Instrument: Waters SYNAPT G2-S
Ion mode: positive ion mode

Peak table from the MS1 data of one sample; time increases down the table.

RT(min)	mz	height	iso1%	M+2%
24.00	133.065	1.9e2	-	-
24.01	258.995	2.8e2	-	-
24.01	693.181	2.6e2	57	-
24.01	465.001	2.0e2	-	-
24.01	160.045	1.8e2	-	-
24.01	302.019	1.3e2	-	-
24.03	171.149	3.4e2	-	-
24.03	209.173	2.0e2	-	-
24.03	715.157	1.8e2	-	-
24.03	836.223	1.5e2	-	-
24.03	181.168	1.3e2	-	-
24.05	759.212	4.6e2	-	-
24.05	388.393	3.4e2	-	-
24.05	184.995	1.3e2	-	-
24.06	799.243	4.5e2	-	-
24.06	230.141	2.3e2	-	-
24.06	614.483	1.6e2	-	-
24.06	516.540	1.6e2	-	-
24.06	540.445	1.3e2	-	-
24.06	107.060	1.3e2	-	-
24.08	123.040	1.9e2	-	-
24.08	173.078	1.8e2	-	-
24.08	526.429	1.4e2	-	-
24.08	802.237	1.4e2	-	-
24.08	174.092	1.3e2	-	-
24.10	286.040	3.2e2	-	-
24.10	404.988	2.3e2	-	-
24.10	612.178	2.2e2	-	-
24.10	241.270	2.1e2	-	-
24.10	611.187	2.0e2	-	-
24.10	335.339	2.0e2	-	-
24.10	271.165	1.7e2	-	-
24.10	225.023	1.5e2	-	-
24.12	516.535	1.5e2	-	-
24.12	383.997	1.2e2	-	-
24.13	262.977	3.3e2	-	-
24.13	762.218	1.8e2	-	-
24.13	613.180	1.8e2	-	-
24.13	280.977	1.5e2	-	-
24.13	230.246	1.4e2	-	-
